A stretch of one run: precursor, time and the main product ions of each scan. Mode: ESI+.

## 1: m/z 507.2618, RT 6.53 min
195.0020/100; 507.2691/50; 104.1070/35; 184.0755/31; 505.3178/31; 433.2498/29; 176.9878/28; 313.2752/25; 402.8059/19; 332.2964/19

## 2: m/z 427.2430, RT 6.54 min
367.2223/100; 307.1998/98; 368.2271/22; 308.2046/16; 345.1967/12; 135.0811/12; 111.0782/11; 303.2375/11; 135.1148/11; 201.1249/11

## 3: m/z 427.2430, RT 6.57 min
367.2232/100; 307.2026/53; 161.1301/24; 308.2011/17; 220.9382/15; 309.2157/15; 121.1033/15; 407.3043/15; 108.0784/15; 232.9295/14

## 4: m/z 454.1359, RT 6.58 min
454.1404/100; 270.1099/53; 271.1197/25; 281.3015/16; 242.1136/14; 226.0803/13; 413.2462/12; 166.1581/11; 188.0297/11; 181.1560/10

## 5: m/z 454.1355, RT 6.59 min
454.1377/100; 270.1112/63; 271.1134/20; 242.1201/13; 397.3488/12; 202.1679/11; 157.0212/10; 98.9826/10; 145.0991/10; 245.1131/9

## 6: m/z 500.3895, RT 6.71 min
236.1469/100; 439.2812/45; 482.3874/39; 169.1006/25; 237.1540/19; 107.0855/16; 483.3780/16; 461.2571/15; 225.0065/15; 133.1006/13

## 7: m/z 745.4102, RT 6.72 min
745.4172/100; 350.1994/26; 331.2163/19; 443.2450/19; 393.2650/18; 233.0631/17; 588.8117/17; 360.2065/17; 448.3167/17; 632.3362/16

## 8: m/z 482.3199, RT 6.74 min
341.3049/100; 286.2915/21; 311.3593/20; 199.0642/18; 91.0539/17; 177.0808/17; 310.3116/17; 186.1100/17; 259.9922/17; 317.2121/16

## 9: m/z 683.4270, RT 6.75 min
683.4348/100; 554.0715/17; 396.2186/16; 537.1761/15; 601.2735/15; 537.2062/14; 434.8588/13; 445.1617/13; 574.8422/13; 410.3302/12

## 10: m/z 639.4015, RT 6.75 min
639.4011/100; 221.1520/25; 371.1595/17; 637.3837/14; 637.4359/12; 473.2290/12; 554.1646/12; 373.2379/11; 109.0987/11; 224.1594/10

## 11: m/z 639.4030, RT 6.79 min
639.4079/100; 253.1965/18; 165.1052/12; 374.2559/12; 123.0418/11; 221.1517/11; 401.3054/11; 340.1678/11; 349.2129/10; 637.3680/10

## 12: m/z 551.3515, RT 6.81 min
551.3557/100; 549.2189/27; 184.0725/20; 548.2228/11; 168.9974/9; 205.1189/9; 359.1728/9; 262.9243/8; 331.1661/7; 159.0755/6

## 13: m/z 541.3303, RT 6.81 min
541.3358/100; 200.9569/20; 403.1064/15; 539.2015/14; 184.0716/14; 262.1053/13; 163.1475/12; 282.1316/12; 162.9874/12; 440.2799/12

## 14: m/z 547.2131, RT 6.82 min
359.1824/100; 205.1179/45; 488.2517/40; 488.2835/37; 487.2838/34; 104.1163/30; 228.0682/29; 489.2669/29; 167.0574/28; 262.9211/27

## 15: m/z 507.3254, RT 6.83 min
507.3289/100; 421.2277/10; 475.3227/8; 467.2950/8; 391.3650/7; 448.3800/7; 253.0564/7; 451.2249/7; 155.0621/6; 177.1630/6

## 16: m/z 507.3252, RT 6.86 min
507.3283/100; 168.0758/10; 168.9402/6; 386.2280/6; 426.0103/6; 184.0762/6; 318.1562/6; 121.0674/6; 391.2349/6; 280.1889/5

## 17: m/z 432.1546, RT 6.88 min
270.1131/100; 242.1167/30; 91.0579/20; 187.0737/16; 271.1159/16; 158.0956/13; 210.0888/13; 172.0668/12; 361.2694/12; 169.0311/12

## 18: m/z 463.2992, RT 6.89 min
463.3050/100; 294.3147/11; 186.0806/9; 155.0178/9; 378.1944/9; 90.9744/8; 262.9148/8; 461.2904/8; 219.1084/8; 335.2205/8

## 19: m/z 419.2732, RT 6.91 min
349.1954/100; 249.1620/97; 243.1793/94; 417.2973/91; 245.0637/89; 285.1283/89; 251.1262/80; 133.0963/75; 222.1028/73; 353.0739/72

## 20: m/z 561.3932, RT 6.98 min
220.9254/100; 226.9454/81; 558.3998/79; 178.9663/75; 200.9445/71; 502.2931/69; 146.9823/68; 251.2078/65; 392.2083/65; 288.9296/61

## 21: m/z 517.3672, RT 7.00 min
517.3688/100; 178.0382/11; 469.3106/10; 218.9253/9; 187.1487/9; 252.9108/9; 173.0704/8; 144.0987/8; 236.1450/7; 471.2747/7

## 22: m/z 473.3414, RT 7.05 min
473.3458/100; 158.9623/23; 453.3199/18; 318.1456/17; 172.0847/17; 339.1484/17; 194.9385/17; 244.9073/17; 232.1040/16; 179.0913/15

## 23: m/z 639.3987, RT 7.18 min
639.4025/100; 637.3911/26; 226.9451/20; 485.2974/20; 431.1606/14; 432.1943/13; 621.3951/13; 309.1964/12; 310.2086/12; 175.9570/12

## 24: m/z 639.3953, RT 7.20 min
639.4013/100; 637.3857/28; 547.3461/15; 485.3036/15; 622.3779/11; 356.2063/9; 467.2886/9; 309.2053/9; 548.1848/8; 193.0453/8

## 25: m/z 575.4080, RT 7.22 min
575.4122/100; 517.3370/15; 541.9493/14; 192.9096/13; 111.1160/12; 280.1390/12; 540.4400/12; 246.0923/11; 473.0993/11; 249.2526/10

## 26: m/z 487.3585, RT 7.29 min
487.3581/100; 367.1873/16; 165.0564/10; 238.0752/10; 485.2659/9; 345.2332/9; 317.2262/8; 350.9030/8; 188.0260/7; 391.1988/7

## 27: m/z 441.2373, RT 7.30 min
158.9724/100; 278.9180/74; 112.9930/73; 173.0782/70; 217.0214/70; 169.0670/68; 386.8269/65; 172.9107/64; 410.2650/64; 239.0902/62

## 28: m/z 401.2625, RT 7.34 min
399.3067/100; 161.1328/26; 181.0999/26; 311.2366/25; 213.1338/20; 295.1962/19; 294.2396/19; 185.1342/17; 255.2076/16; 187.1080/16

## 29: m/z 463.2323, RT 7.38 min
343.1935/100; 361.2016/57; 344.2004/48; 194.9385/15; 149.0061/15; 192.0632/14; 429.1421/14; 227.1010/13; 193.0535/13; 295.3053/13

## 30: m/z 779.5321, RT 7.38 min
401.2660/100; 402.2709/61; 226.9541/26; 403.2675/26; 255.1373/20; 336.9162/20; 446.1701/17; 400.9468/16; 439.7072/16; 287.1205/16

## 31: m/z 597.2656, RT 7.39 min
553.2843/100; 554.2818/65; 597.2701/51; 196.1298/23; 579.2626/22; 158.9700/18; 223.1121/18; 379.8717/18; 209.1431/17; 581.2692/17

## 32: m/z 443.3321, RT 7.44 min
443.3331/100; 295.2164/18; 305.1850/14; 296.2120/14; 303.1475/14; 356.0409/14; 141.0735/13; 203.1055/13; 158.9648/12; 107.9729/12

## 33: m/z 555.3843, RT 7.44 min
555.3859/100; 271.1583/14; 253.1575/13; 291.2427/12; 366.2677/12; 475.2400/11; 297.2339/11; 300.0817/11; 353.9149/11; 385.1805/11

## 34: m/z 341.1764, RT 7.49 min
341.1805/100; 110.9750/34; 211.0634/32; 183.0280/26; 171.0288/20; 200.1357/19; 141.0202/19; 223.0942/18; 166.0321/18; 107.0177/18

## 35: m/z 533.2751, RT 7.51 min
533.2806/100; 475.1501/5; 445.1586/5; 337.2715/5; 319.1517/4; 375.2471/4; 173.0687/4; 331.2678/4; 401.3743/4; 249.1463/4

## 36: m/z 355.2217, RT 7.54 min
303.1833/100; 285.1724/98; 267.1686/38; 304.1878/36; 314.2086/34; 91.0564/25; 321.1961/24; 267.2154/23; 286.1723/22; 305.1971/21

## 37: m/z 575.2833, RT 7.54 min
575.2887/100; 267.1629/42; 285.1720/41; 303.1841/39; 323.1969/38; 404.2863/35; 273.1814/32; 248.0929/28; 166.0903/27; 372.2517/25

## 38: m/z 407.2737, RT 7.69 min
407.2742/100; 145.1036/37; 161.1303/28; 163.1474/24; 295.1555/23; 281.1746/22; 183.1188/21; 296.1613/20; 111.1182/19; 229.1953/19

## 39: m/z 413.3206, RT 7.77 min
413.3222/100; 367.1938/84; 369.2001/27; 173.9726/18; 277.1167/17; 299.1490/16; 146.9922/16; 159.1158/16; 367.8817/16; 276.1006/14

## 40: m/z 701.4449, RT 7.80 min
373.2108/100; 374.2125/35; 701.4476/16; 375.2230/11; 235.1672/11; 401.0424/11; 349.2204/11; 635.3773/10; 362.9143/10; 191.1420/10

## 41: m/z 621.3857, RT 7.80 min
621.3923/100; 467.2905/26; 451.2591/17; 373.2248/16; 468.2977/15; 258.1918/14; 176.1392/13; 459.7365/13; 213.0783/13; 226.9451/12

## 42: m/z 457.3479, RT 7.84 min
457.3493/100; 229.0340/21; 362.2164/18; 238.9427/18; 234.0336/18; 131.0879/17; 336.1464/17; 391.2591/15; 317.1953/15; 369.1572/15

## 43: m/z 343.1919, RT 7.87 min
343.1920/100; 205.0513/33; 189.0534/30; 232.0720/28; 119.0813/24; 246.1011/24; 211.0558/21; 111.9842/21; 91.0556/21; 121.1022/21

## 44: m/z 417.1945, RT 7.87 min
349.2095/100; 350.2122/46; 415.3211/18; 415.3445/12; 150.1254/12; 205.1495/12; 149.0276/11; 273.2263/11; 109.1005/11; 264.1251/11

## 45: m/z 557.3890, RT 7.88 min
557.3901/100; 525.3643/16; 527.3802/8; 526.3679/6; 528.3743/3; 495.3850/3; 528.3821/2; 292.1314/2; 220.0834/2; 525.4652/2

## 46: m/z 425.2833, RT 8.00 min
425.2896/100; 287.2024/14; 220.9328/13; 268.1688/13; 234.0889/12; 387.2704/12; 301.1490/11; 423.3173/11; 110.1033/10; 199.1519/10

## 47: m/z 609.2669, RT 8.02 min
609.2746/100; 591.2625/69; 200.9502/46; 593.2756/34; 560.2426/25; 531.2369/22; 559.2326/20; 532.2589/17; 407.2863/17; 533.3195/16

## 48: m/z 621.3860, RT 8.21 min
621.3926/100; 503.3101/33; 563.3444/21; 564.3692/20; 504.3134/18; 529.3320/15; 512.4149/13; 252.0981/13; 164.9195/12; 264.2230/12

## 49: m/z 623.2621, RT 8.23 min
623.2686/100; 621.2684/57; 164.9202/34; 503.3123/33; 200.9512/31; 621.3890/31; 259.1748/22; 591.2639/21; 179.1047/20; 142.9372/19

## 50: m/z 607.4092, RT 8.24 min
200.9497/100; 607.4059/73; 226.9512/62; 536.2568/52; 452.3081/46; 560.2401/44; 435.1954/41; 325.1846/40; 189.1279/39; 425.1199/39

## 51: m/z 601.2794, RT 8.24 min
521.3245/100; 226.9492/23; 200.9530/21; 238.1618/21; 93.0742/20; 221.1289/20; 261.1619/20; 159.1030/19; 522.3372/19; 295.2201/19

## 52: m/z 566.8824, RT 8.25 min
226.9530/100; 362.9258/36; 365.3012/26; 294.9292/25; 532.3511/21; 484.2463/19; 365.1415/19; 501.2988/18; 230.1496/17; 249.1868/15

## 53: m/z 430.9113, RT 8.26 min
226.9512/100; 428.3495/82; 158.9635/38; 428.2354/24; 373.1978/22; 283.2419/22; 347.1630/22; 429.2049/21; 174.1007/20; 390.1569/19

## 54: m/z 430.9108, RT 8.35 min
158.9635/100; 226.9498/86; 373.2957/19; 294.9305/18; 345.2057/17; 312.3026/17; 429.1687/16; 120.0802/16; 301.1493/16; 154.9810/15

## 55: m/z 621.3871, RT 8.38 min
503.3118/100; 621.3942/55; 619.2954/28; 561.2169/24; 619.4449/23; 199.1463/22; 192.0048/22; 327.2248/22; 426.3199/22; 129.9876/21

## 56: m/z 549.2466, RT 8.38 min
549.2504/100; 477.2630/33; 505.2656/31; 506.2570/29; 522.2571/19; 478.2768/19; 503.2398/19; 506.2744/18; 521.2620/16; 327.2271/15

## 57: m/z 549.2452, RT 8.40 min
549.2509/100; 477.2619/44; 505.2659/32; 478.2591/11; 504.2441/10; 507.2753/10; 546.4497/9; 137.0538/8; 276.2395/8; 493.2553/8

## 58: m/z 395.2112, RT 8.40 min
327.2263/100; 393.2042/21; 319.1840/14; 357.2222/14; 143.0808/14; 329.2311/13; 373.2684/12; 176.9860/12; 208.0024/12; 165.0879/10

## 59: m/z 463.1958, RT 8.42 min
327.2241/100; 328.2237/26; 461.3595/22; 373.2974/19; 399.2702/19; 123.0416/18; 135.1169/18; 421.2131/18; 177.1653/17; 200.9440/17

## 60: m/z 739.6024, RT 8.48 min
381.2931/100; 382.3021/24; 383.3014/10; 381.3451/7; 226.9481/7; 158.9616/7; 446.8874/6; 263.1164/6; 409.3132/5; 498.3152/5

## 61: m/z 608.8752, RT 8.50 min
200.9506/100; 202.9640/19; 519.2678/16; 467.4074/15; 115.9528/15; 276.2325/15; 360.9023/15; 276.1465/15; 590.3347/15; 226.9470/14

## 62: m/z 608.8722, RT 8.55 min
200.9495/100; 336.9275/47; 335.2018/37; 335.2246/32; 268.9476/19; 605.3508/19; 427.7459/18; 158.9629/16; 421.2390/16; 607.3118/16

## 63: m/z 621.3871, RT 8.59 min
621.3956/100; 545.2502/39; 605.2749/25; 503.3205/18; 619.3984/17; 503.2493/15; 244.8770/13; 122.0333/13; 459.2391/12; 561.2925/12

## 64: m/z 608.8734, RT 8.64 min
200.9516/100; 226.9489/32; 249.1586/17; 150.0674/17; 271.1161/16; 410.9559/15; 280.8927/15; 268.9380/14; 337.9258/14; 451.1873/14

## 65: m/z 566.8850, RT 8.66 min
226.9525/100; 158.9586/36; 355.2229/13; 492.2275/12; 294.9293/12; 295.1823/12; 285.1378/12; 366.9118/12; 346.6888/11; 311.2330/11

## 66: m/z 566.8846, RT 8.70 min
226.9503/100; 158.9606/42; 229.0758/17; 230.0467/15; 160.9608/14; 376.1913/14; 563.4805/13; 343.2288/12; 466.3746/12; 329.6895/12

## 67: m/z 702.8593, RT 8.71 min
226.9493/100; 362.9272/29; 424.8897/18; 659.2711/18; 362.9665/17; 430.9393/17; 363.9290/17; 378.3251/17; 158.9599/16; 378.9215/16

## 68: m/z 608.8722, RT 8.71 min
200.9497/100; 149.0912/19; 221.0298/18; 404.9192/16; 279.1073/16; 561.3660/16; 226.9409/16; 246.9422/15; 310.9356/15; 164.9187/14

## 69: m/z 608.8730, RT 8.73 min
200.9523/100; 268.9445/32; 341.2387/26; 107.0815/18; 409.3477/18; 311.9395/18; 582.1812/17; 158.9574/17; 90.9743/16; 328.1019/16

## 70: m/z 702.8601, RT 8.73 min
226.9501/100; 362.9230/38; 158.9612/23; 294.9445/16; 200.9615/14; 430.9180/14; 660.3019/14; 385.2279/12; 415.0327/12; 216.9043/12

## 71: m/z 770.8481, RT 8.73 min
226.9530/100; 430.9132/41; 158.9603/40; 362.9327/25; 385.2432/22; 420.8795/20; 489.9037/18; 336.9313/16; 223.1002/16; 341.2448/16

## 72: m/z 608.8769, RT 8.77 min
200.9509/100; 226.9513/40; 336.9322/24; 158.9619/24; 606.4060/23; 133.0551/16; 447.9055/16; 538.2835/15; 293.1694/15; 301.2079/14

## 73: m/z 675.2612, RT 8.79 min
675.2649/100; 200.9507/65; 336.9293/55; 407.1417/42; 408.1478/22; 642.9178/21; 249.0748/20; 404.9063/20; 672.5606/19; 283.0460/19

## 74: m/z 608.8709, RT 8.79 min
200.9518/100; 226.9592/26; 147.1205/20; 435.8494/19; 242.9566/18; 357.2230/17; 134.9999/16; 336.1842/16; 569.3045/16; 369.2007/16

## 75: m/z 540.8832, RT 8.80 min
200.9515/100; 265.9612/16; 296.1214/14; 507.4870/13; 501.3411/13; 226.9583/13; 249.1816/12; 133.9821/11; 270.9893/11; 538.8846/11

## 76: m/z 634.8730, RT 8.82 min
226.9484/100; 158.9629/30; 228.9489/24; 295.8557/15; 265.1451/15; 440.3661/14; 633.1810/13; 341.2484/13; 227.9502/13; 161.0489/12

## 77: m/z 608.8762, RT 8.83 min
336.9229/100; 200.9505/68; 226.9488/32; 472.8999/32; 577.3587/23; 266.9597/23; 291.2354/22; 158.9620/22; 607.2802/21; 507.8198/21

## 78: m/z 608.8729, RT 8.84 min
200.9531/100; 336.9297/35; 236.1020/14; 158.9567/13; 268.9342/12; 606.4937/11; 271.1090/11; 283.1079/10; 226.9584/10; 336.1384/9

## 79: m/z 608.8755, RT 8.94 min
200.9522/100; 607.2961/63; 336.9286/23; 406.1375/16; 547.2876/16; 183.0903/15; 202.9531/15; 265.9570/15; 607.3399/14; 134.9996/14

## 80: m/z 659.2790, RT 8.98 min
659.2816/100; 158.9599/23; 329.2340/21; 383.0825/17; 628.3595/17; 159.1156/15; 309.1862/14; 330.2575/12; 307.1494/12; 201.0462/12

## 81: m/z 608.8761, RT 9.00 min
200.9500/100; 569.7680/12; 158.9664/12; 502.3425/11; 336.9315/11; 310.9236/11; 173.0811/10; 265.9538/10; 337.9295/10; 401.2904/10

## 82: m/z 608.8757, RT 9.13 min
200.9517/100; 336.9235/40; 158.9582/26; 226.9491/23; 227.9513/16; 338.9427/16; 220.2107/15; 174.9471/15; 270.9745/14; 459.2582/13

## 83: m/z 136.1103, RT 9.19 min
121.0861/100; 136.1105/66; 120.0783/30; 106.0656/23; 107.0654/16; 122.0902/16; 92.0576/14; 132.0810/13; 133.0801/13; 77.0434/12

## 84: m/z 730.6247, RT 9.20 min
393.2981/100; 394.2960/36; 226.9480/25; 158.9630/16; 404.9145/9; 270.0653/8; 361.1973/6; 458.9695/5; 643.4354/5; 662.4597/5

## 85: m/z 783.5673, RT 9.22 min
393.2971/100; 413.2667/47; 394.2969/18; 414.2677/14; 226.9525/5; 395.2984/5; 415.2700/4

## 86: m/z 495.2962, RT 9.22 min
495.3003/100; 158.9639/46; 226.9519/29; 230.9355/11; 478.2523/9; 237.0484/9; 303.1862/8; 453.3333/8; 493.2310/8; 420.2511/8

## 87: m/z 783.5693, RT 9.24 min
393.2960/100; 413.2668/36; 414.2669/29; 394.3012/28; 294.9436/27; 781.5478/21; 226.9529/20; 378.9094/18; 393.3566/17; 379.9187/13

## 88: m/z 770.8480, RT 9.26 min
226.9521/100; 362.9244/73; 430.9190/34; 294.9380/29; 413.2639/15; 409.2595/14; 498.9008/12; 632.8331/12; 655.8535/11; 227.9542/11

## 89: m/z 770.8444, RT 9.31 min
226.9510/100; 362.9322/40; 430.9123/30; 360.3260/19; 294.9411/15; 430.9734/13; 158.9626/12; 498.9062/12; 768.5130/11; 637.2988/10

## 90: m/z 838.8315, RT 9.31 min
362.9251/100; 430.9202/89; 226.9515/77; 498.8980/37; 431.9201/24; 666.8552/18; 396.2966/17; 158.9642/15; 294.9412/14; 441.2850/13

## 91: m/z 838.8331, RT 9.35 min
430.9117/100; 362.9248/62; 226.9514/54; 498.8996/29; 637.2682/20; 566.8992/17; 135.0037/13; 431.9240/12; 198.9546/12; 265.9691/11

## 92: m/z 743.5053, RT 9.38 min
743.4998/100; 226.9514/94; 336.9292/60; 404.9103/54; 200.9505/50; 197.9787/23; 269.9532/22; 312.0405/22; 337.9357/21; 515.8931/21

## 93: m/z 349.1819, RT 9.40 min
349.1852/100; 107.9610/20; 147.0094/17; 274.1303/16; 123.0800/15; 229.0347/10

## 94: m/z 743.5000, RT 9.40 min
336.9294/100; 200.9502/48; 741.5026/38; 401.9381/28; 404.9131/27; 226.9473/25; 498.9152/23; 337.9430/19; 362.9287/19; 265.9592/19

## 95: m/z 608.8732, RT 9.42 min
336.9266/100; 200.9529/63; 226.9508/47; 404.9145/40; 265.9596/31; 364.9344/19; 268.9656/19; 227.9552/17; 333.2717/17; 336.8345/17

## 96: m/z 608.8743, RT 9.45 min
200.9525/100; 336.9268/31; 226.9486/25; 287.2736/14; 559.4557/14; 129.9855/13; 268.9650/13; 268.9398/11; 158.9639/11; 278.1451/11

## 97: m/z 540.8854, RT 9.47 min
200.9513/100; 142.9281/13; 298.8936/13; 94.0810/12; 158.9631/11; 226.9487/11; 129.9859/10; 471.7670/10; 333.2079/10; 174.9501/9

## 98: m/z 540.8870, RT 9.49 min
200.9519/100; 336.9293/65; 265.9651/15; 514.8157/14; 202.9502/13; 263.1507/13; 404.9087/12; 294.9301/12; 349.1584/11; 408.8935/11

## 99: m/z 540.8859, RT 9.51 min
200.9525/100; 226.1776/16; 223.0963/14; 158.9614/12; 226.9488/12; 132.9872/11; 243.9328/11; 315.2375/10; 539.3558/10; 159.9667/9

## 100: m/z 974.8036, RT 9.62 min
430.9180/100; 566.8867/50; 498.9037/35; 770.8465/32; 702.8592/27; 226.9516/26; 634.8779/23; 362.9292/23; 294.9478/16; 568.8154/16

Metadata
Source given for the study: Scleractinia
Instrument: maXis
Preparation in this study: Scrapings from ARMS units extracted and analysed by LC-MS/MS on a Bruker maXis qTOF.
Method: maXis qTOF LC-MS
Material: ARMS unit scrapings
Setting: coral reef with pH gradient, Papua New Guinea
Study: Papua New Guinea pH gradient ARMS
